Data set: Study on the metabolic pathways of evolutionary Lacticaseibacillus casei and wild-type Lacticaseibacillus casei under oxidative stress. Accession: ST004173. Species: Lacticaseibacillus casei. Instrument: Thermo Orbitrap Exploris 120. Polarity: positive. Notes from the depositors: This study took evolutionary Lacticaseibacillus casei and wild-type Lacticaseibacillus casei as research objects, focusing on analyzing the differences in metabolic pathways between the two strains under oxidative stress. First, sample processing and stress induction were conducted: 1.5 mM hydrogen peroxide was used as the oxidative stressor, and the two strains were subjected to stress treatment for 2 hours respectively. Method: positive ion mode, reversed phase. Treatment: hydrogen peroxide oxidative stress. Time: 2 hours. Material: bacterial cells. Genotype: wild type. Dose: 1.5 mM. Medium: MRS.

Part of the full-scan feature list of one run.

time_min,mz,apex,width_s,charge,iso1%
2.91,373.208,4.5e6,3,-,-
2.91,571.612,4.1e6,2,3,80
2.91,315.148,3.3e6,2,2,36
2.91,457.241,2.8e6,3,-,-
2.91,572.268,2.4e6,2,-,-
2.92,489.730,1.2e7,2,2,56
2.92,489.981,1.1e7,2,2,30
2.92,754.337,4.0e6,3,1,46
2.92,307.155,2.5e6,3,-,-
2.92,465.730,2.0e6,3,2,68
2.92,379.693,2.0e6,3,-,-
2.92,652.638,1.1e7,2,3,103
2.92,867.385,5.8e6,3,1,43
2.92,267.637,4.6e6,2,2,29
2.92,573.949,3.8e6,2,3,93
2.92,747.859,3.0e6,3,2,86
2.92,377.672,2.9e6,2,-,-
2.92,563.283,2.7e6,2,2,67
2.92,508.243,2.3e6,2,2,45
2.93,499.288,6.9e6,2,1,30
2.93,438.738,5.7e6,2,2,51
2.93,522.266,5.6e6,2,3,66
2.93,423.210,5.4e6,3,2,44
2.93,495.257,4.9e6,3,1,24
2.93,344.661,3.0e6,1,-,-
2.93,215.139,2.7e6,3,-,-
2.93,86.097,2.6e6,8,-,-
2.93,321.185,2.6e6,3,-,-
2.93,712.327,2.4e6,3,-,-
2.93,204.136,2.2e6,2,-,-
2.93,306.145,2.1e6,2,-,-
2.93,412.225,1.0e7,2,2,39
2.93,306.653,7.2e6,3,-,-
2.93,411.727,5.5e6,2,-,-
2.93,519.241,4.5e6,1,-,-
2.93,391.220,3.9e6,3,2,45
2.93,593.776,3.8e6,3,2,63
2.93,564.768,3.7e6,2,2,71
2.93,74.093,2.8e6,3,-,-
2.93,454.266,2.1e6,2,-,-
2.93,74.148,2.0e6,2,-,-
2.93,306.677,1.4e7,3,2,30
2.93,597.791,4.4e6,2,2,62
2.93,367.161,3.7e6,3,-,-
2.93,703.838,3.7e6,3,2,74
2.93,460.715,3.5e6,2,2,51
2.93,568.617,3.5e6,2,3,92
2.93,695.344,2.7e6,3,2,61
2.93,371.199,2.6e6,2,3,41
2.93,335.188,2.0e6,3,-,-
2.94,221.624,3.6e6,2,-,-
2.94,336.190,3.6e6,3,2,35
2.94,487.254,3.2e6,2,-,-
2.94,510.184,2.8e6,2,1,32
2.94,632.818,2.8e6,3,-,-
2.94,380.194,2.5e6,2,-,-
2.94,842.419,2.4e6,2,3,103
2.94,385.220,2.4e6,2,-,-
2.94,288.192,2.0e6,2,-,-
2.94,302.171,5.3e6,2,-,-
2.94,714.343,4.6e6,2,1,37
2.94,466.573,3.3e6,3,3,72
2.94,463.220,2.5e6,4,2,51
2.94,357.675,2.0e6,2,-,-
2.95,519.229,1.4e7,1,1,23
2.95,632.317,7.4e6,3,-,-
2.95,810.364,7.3e6,2,1,45
2.95,399.193,4.9e6,4,2,41
2.95,769.857,4.9e6,2,2,72
2.95,797.379,4.6e6,4,1,41
2.95,622.807,4.4e6,2,2,61
2.95,632.065,4.2e6,3,2,120
2.95,481.574,2.9e6,2,-,-
2.95,915.425,2.2e6,2,2,83
2.95,510.904,2.2e6,2,3,86
2.95,679.353,6.6e6,2,1,29
2.95,626.315,5.8e6,3,1,42
2.95,514.244,5.8e6,2,2,69
2.95,290.171,5.7e6,2,-,-
2.95,375.188,3.7e6,4,1,31
2.95,578.249,2.6e6,2,1,32
2.95,497.273,2.3e6,2,-,-
2.95,575.266,2.3e6,3,2,61
2.95,756.334,2.1e6,2,2,72
2.96,330.165,2.6e6,2,-,-
2.96,657.970,2.0e6,3,3,121
2.96,271.177,1.3e7,2,2,27
2.96,332.218,1.1e7,2,1,16
2.96,524.781,1.0e7,2,2,55
2.96,767.369,5.1e6,3,1,38
2.96,546.260,3.5e6,2,2,52
2.97,588.300,7.2e6,2,1,26
2.97,401.203,5.5e6,3,1,23
2.97,448.183,3.7e6,2,-,-
2.97,317.182,3.6e6,3,-,-
2.97,599.795,3.0e6,3,-,-
2.97,683.337,2.7e6,3,1,34
2.97,266.160,2.3e6,3,-,-
2.97,205.126,2.1e6,1,-,-
2.97,528.773,2.0e6,2,-,-
2.97,180.136,1.9e6,2,-,-
2.97,581.802,1.5e7,3,2,62
2.97,276.156,1.4e7,2,1,14
2.97,263.635,7.4e6,2,-,-
2.97,213.123,5.5e6,2,-,-
2.97,418.201,4.1e6,3,2,53
2.97,250.137,3.9e6,3,2,27
2.97,315.182,2.5e6,2,-,-
2.97,528.279,2.4e6,3,-,-
2.97,244.657,2.2e6,3,-,-
2.98,519.242,8.2e6,2,1,26
2.98,531.938,2.6e6,2,3,108
2.98,530.598,2.5e6,2,3,72
2.98,430.230,1.5e7,3,1,20
2.98,744.690,1.2e7,2,3,123
2.98,339.664,7.7e6,2,2,41
2.98,511.773,6.2e6,1,2,43
2.98,360.213,5.4e6,2,-,-
2.98,371.229,4.3e6,2,-,-
2.98,610.786,3.2e6,3,2,75
2.98,655.307,2.9e6,3,2,56
2.98,456.232,2.7e6,4,-,-
2.98,298.679,2.6e6,2,-,-
2.98,368.175,2.5e6,3,2,36
2.98,320.182,2.4e6,2,-,-
2.98,387.272,2.2e6,2,-,-
2.98,654.814,2.2e6,2,-,-
2.98,194.139,2.1e6,2,-,-
2.98,389.204,2.0e6,8,-,-
2.99,461.717,1.1e7,2,2,40
2.99,634.323,6.4e6,2,2,55
2.99,710.348,4.5e6,3,1,39
2.99,440.252,3.4e6,1,-,-
2.99,511.749,3.4e6,1,2,54
2.99,600.604,3.4e6,2,3,87
2.99,600.291,3.2e6,3,2,48
2.99,281.156,3.1e6,2,2,37
2.99,641.806,2.6e6,4,-,-
2.99,300.202,2.3e6,6,-,-
2.99,922.428,2.3e6,3,1,59
2.99,341.218,2.1e6,3,-,-
2.99,302.196,1.4e7,2,1,18
2.99,338.145,6.7e6,2,2,27
2.99,485.359,6.4e6,2,1,29
2.99,611.627,6.2e6,3,3,97
2.99,712.364,5.6e6,2,1,30
2.99,219.129,4.3e6,2,-,-
2.99,399.235,3.7e6,2,-,-
2.99,308.171,3.4e6,3,2,38
2.99,387.169,2.7e6,2,3,49
2.99,596.306,2.3e6,2,-,-
2.99,784.855,2.3e6,3,2,94
2.99,265.171,2.2e6,2,-,-
2.99,833.371,2.2e6,2,2,91
2.99,440.236,5.6e6,3,2,48
2.99,756.354,4.6e6,2,-,-
2.99,249.674,2.8e6,2,-,-
2.99,564.278,2.4e6,4,2,47
2.99,432.209,2.3e6,2,-,-
2.99,438.245,2.3e6,3,-,-
2.99,684.307,2.2e6,3,2,80
2.99,299.700,1.9e6,2,-,-
3.00,728.837,7.0e6,3,2,78
3.00,823.365,3.7e6,2,2,81
3.00,497.732,2.8e6,2,2,44
3.00,549.246,1.4e7,2,3,65
3.00,390.693,6.8e6,3,2,34
3.00,357.213,5.9e6,2,-,-
3.00,800.381,4.3e6,2,1,44
3.00,302.208,3.9e6,3,-,-
3.00,661.826,3.5e6,2,2,67
3.00,484.744,3.3e6,3,2,67
3.00,690.334,2.1e6,2,-,-
3.00,906.433,2.1e6,3,1,61
3.01,603.281,1.3e7,3,1,27
3.01,950.944,1.3e7,2,2,106
3.01,453.720,1.1e7,2,2,52
3.01,736.364,9.7e6,2,1,42
3.01,363.711,9.5e6,3,2,33
3.01,302.144,8.6e6,2,2,29
3.01,332.218,5.9e6,2,-,-
3.01,456.282,4.3e6,3,1,22
3.01,649.820,3.2e6,3,-,-
3.01,324.163,3.1e6,2,-,-
3.01,378.533,2.9e6,3,3,103
3.01,267.481,2.9e6,3,3,49
3.01,798.860,2.7e6,3,2,88
3.01,414.203,2.5e6,3,2,48
3.01,454.752,2.0e6,1,-,-
3.01,287.682,2.0e6,2,-,-
3.01,469.715,1.3e7,2,2,55
3.01,304.177,1.3e7,2,1,18
3.01,634.296,9.8e6,2,3,117
3.01,368.685,7.0e6,2,2,28
3.01,304.151,6.3e6,2,-,-
3.01,242.186,6.2e6,2,-,-
3.01,538.286,3.6e6,2,2,64
3.01,277.118,3.6e6,2,-,-
3.01,938.422,3.0e6,3,1,72
3.01,811.395,3.0e6,3,1,45
3.01,570.289,2.7e6,3,-,-
3.01,315.695,2.5e6,2,-,-
3.01,671.981,2.3e6,2,3,100
3.01,343.185,2.3e6,2,-,-
3.01,720.841,2.2e6,3,-,-
3.01,534.269,2.1e6,3,2,52
3.02,233.144,4.9e6,2,2,28
3.02,433.549,4.9e6,3,3,85
3.02,359.229,2.7e6,2,-,-
3.02,593.780,2.5e6,3,2,86
3.02,686.835,2.3e6,2,2,84
3.02,867.411,1.9e6,3,2,79
3.02,222.626,7.7e6,3,2,20
3.02,473.248,7.3e6,3,2,55
3.02,448.202,7.0e6,2,2,51
3.02,478.251,5.8e6,3,2,45
3.02,650.288,5.5e6,3,-,-
3.02,568.940,3.1e6,2,3,59
3.02,617.278,3.0e6,2,2,55
3.02,650.321,2.7e6,2,2,43
3.02,617.322,2.1e6,2,2,70
3.02,251.653,2.0e6,2,-,-
3.03,618.325,1.4e7,2,1,32
3.03,783.436,8.1e6,2,1,33
3.03,424.171,4.2e6,2,-,-
3.03,387.224,3.6e6,3,-,-
3.03,375.188,3.3e6,4,1,40
3.03,205.097,3.0e6,2,-,-
3.03,756.848,2.6e6,2,1,51
3.03,473.227,2.5e6,3,2,62
3.03,204.136,2.5e6,2,-,-
3.03,357.195,2.4e6,2,-,-
3.03,668.984,2.3e6,3,3,188
3.03,895.397,2.2e6,2,1,58
3.03,539.744,2.2e6,3,-,-
3.03,307.679,2.1e6,2,-,-
3.03,318.130,1.9e6,2,-,-
3.03,338.177,6.7e6,3,-,-
3.03,215.139,5.6e6,2,-,-
3.03,508.257,4.8e6,2,2,36
3.03,655.323,4.5e6,2,2,83
3.03,435.227,4.3e6,2,2,50
3.03,420.733,4.0e6,2,2,50
3.03,425.208,2.3e6,2,-,-
3.03,608.263,2.2e6,2,-,-
3.04,343.198,1.4e7,3,1,16
3.04,618.778,9.5e6,2,2,48
3.04,317.682,7.1e6,2,2,48
3.04,631.319,4.4e6,2,2,76
3.04,759.370,3.5e6,3,3,103
3.04,157.097,3.5e6,2,-,-
3.04,439.225,3.2e6,2,-,-
3.04,373.208,2.9e6,11,-,-
3.04,300.179,2.6e6,2,-,-
3.04,612.808,2.6e6,2,-,-
3.04,723.854,2.3e6,2,2,85
3.04,337.151,2.0e6,2,-,-
3.04,293.172,2.0e6,2,-,-
3.04,195.113,1.1e7,2,-,-
3.04,911.389,6.9e6,2,2,113
3.04,753.845,5.9e6,2,2,88
3.04,304.187,4.9e6,2,-,-
3.04,378.704,4.1e6,2,2,33
3.04,853.454,3.4e6,2,1,44
3.04,530.294,2.4e6,2,-,-
3.04,554.578,2.1e6,2,-,-
3.04,573.270,1.9e6,2,-,-
3.05,260.161,9.9e6,2,-,-
3.05,565.752,6.0e6,2,2,57
3.05,499.234,3.4e6,3,2,32
3.05,505.232,3.0e6,3,2,39
3.05,338.679,2.9e6,3,-,-
3.05,318.202,2.6e6,2,-,-
3.05,528.260,2.3e6,2,-,-
3.05,192.138,2.1e6,10,-,-
3.05,330.203,1.9e6,3,-,-
3.05,383.720,9.8e6,2,2,49
3.05,633.316,6.8e6,2,2,63
3.05,466.733,6.0e6,2,2,36
3.05,832.402,5.0e6,2,2,73
3.05,253.118,4.9e6,2,-,-
3.05,360.688,3.8e6,2,2,27
3.05,575.264,3.7e6,3,2,44
3.05,533.251,3.5e6,2,2,38
3.05,511.233,2.6e6,3,2,51
3.05,657.329,2.0e6,2,-,-
3.05,748.358,1.9e6,1,2,67
3.06,695.343,1.4e7,2,2,79
3.06,527.283,8.6e6,4,1,22
3.06,788.375,5.2e6,2,2,77
3.06,587.284,5.1e6,4,2,47
3.06,584.784,4.4e6,2,2,59
3.06,598.321,4.2e6,3,1,34
3.06,435.242,4.0e6,2,2,37
3.06,545.257,3.2e6,3,1,34
3.06,423.200,3.0e6,2,-,-
3.06,611.279,2.9e6,2,-,-
3.06,260.178,2.7e6,2,-,-
3.06,258.170,2.7e6,2,-,-
3.06,462.720,2.5e6,3,-,-
3.06,468.233,2.4e6,3,2,70
3.06,777.359,2.3e6,3,2,63
3.06,496.744,2.2e6,2,2,44
3.06,592.265,2.0e6,2,-,-
3.06,703.851,2.0e6,3,2,77
3.06,432.696,7.2e6,3,2,40
3.06,615.311,7.1e6,2,1,26
3.06,499.257,5.7e6,2,2,53
3.06,214.629,5.5e6,3,2,29
3.06,555.297,4.6e6,2,-,-
3.06,203.139,3.3e6,2,-,-
3.06,352.151,2.9e6,2,-,-
3.06,404.203,2.2e6,2,2,39
3.06,656.812,2.1e6,2,-,-
3.06,312.161,2.0e6,2,-,-
3.06,785.361,7.1e6,2,2,84
3.06,472.241,6.7e6,3,2,42
3.06,441.235,4.2e6,2,1,28
3.06,294.145,3.9e6,2,-,-
3.06,767.371,3.7e6,4,2,56
3.06,600.300,3.6e6,3,1,34
3.06,441.720,3.6e6,2,2,38
3.06,561.289,2.8e6,2,-,-
3.06,466.241,2.5e6,2,-,-
3.06,345.145,2.4e6,2,-,-
3.06,717.344,2.3e6,3,-,-
3.06,373.245,2.2e6,2,-,-
3.06,342.172,2.1e6,4,-,-
3.07,280.129,1.1e7,2,1,17
3.07,346.198,7.3e6,2,-,-
3.07,256.851,5.6e6,2,3,56
3.07,212.134,3.1e6,2,-,-
3.07,542.773,2.9e6,2,2,109
3.07,507.756,2.3e6,2,-,-
3.07,292.176,2.2e6,1,-,-
3.07,398.204,2.1e6,4,-,-
3.07,584.305,5.4e6,3,-,-
3.07,490.228,5.0e6,2,2,41
3.07,515.246,4.2e6,3,1,25
3.07,339.664,3.8e6,3,2,34
3.07,546.752,2.9e6,3,2,59
3.07,678.321,2.9e6,3,1,37
3.07,235.670,2.9e6,2,-,-
3.07,399.237,2.3e6,1,-,-
3.07,774.697,2.2e6,3,3,150
3.07,381.693,2.1e6,3,-,-
3.08,519.241,5.4e6,4,1,19
3.08,377.204,3.6e6,2,-,-
3.08,855.386,3.4e6,3,1,36
3.08,320.182,2.5e6,2,-,-
3.08,845.383,2.4e6,3,2,86
3.08,780.392,2.2e6,2,-,-
3.08,246.181,2.1e6,3,-,-
3.08,635.805,1.3e7,2,2,61
3.08,485.359,9.4e6,2,1,28
3.08,585.783,6.6e6,2,2,75
3.08,745.847,5.4e6,2,2,57
3.08,808.397,4.9e6,3,2,72
3.08,731.322,3.1e6,2,1,31
3.08,730.338,2.8e6,3,2,50
3.08,625.294,2.7e6,2,2,80
3.08,854.397,2.7e6,3,2,84
3.08,390.698,2.5e6,2,-,-
3.08,310.140,2.3e6,3,-,-
3.08,309.823,2.3e6,4,3,49
3.08,84.929,2.1e6,2,-,-
3.09,411.727,3.3e6,3,2,52
3.09,288.192,6.7e6,4,-,-
3.09,560.926,4.4e6,2,3,98
3.09,661.330,2.8e6,2,2,55
3.09,622.283,2.6e6,2,1,44
3.09,207.621,2.5e6,3,-,-
3.09,432.240,2.3e6,3,-,-
3.09,770.358,2.2e6,3,2,100
3.10,180.136,1.1e7,5,2,25
3.10,256.176,8.6e6,2,-,-
3.10,261.131,4.4e6,2,-,-
3.10,634.638,3.4e6,2,3,76
3.10,570.269,3.0e6,2,2,70
3.10,324.146,2.8e6,2,-,-
3.10,334.140,2.5e6,2,-,-
3.10,741.847,2.5e6,3,1,38
3.10,323.674,2.2e6,2,-,-
3.10,369.213,2.1e6,2,-,-
3.10,660.318,2.0e6,2,-,-
3.10,786.710,2.0e6,3,-,-
3.10,348.177,6.9e6,4,1,18
3.10,759.860,6.6e6,2,2,77
3.10,718.856,6.4e6,2,-,-
3.10,951.454,6.2e6,3,2,103
3.10,696.660,5.7e6,2,3,123
3.10,753.821,5.0e6,2,2,77
3.10,338.171,3.3e6,2,-,-
3.10,467.297,3.3e6,2,-,-
3.10,903.389,2.4e6,2,2,74
3.10,726.383,2.0e6,2,-,-
3.10,360.213,1.9e6,2,-,-
3.11,768.378,1.1e7,2,2,74
3.11,419.233,8.3e6,2,2,37
3.11,440.754,5.5e6,3,2,49
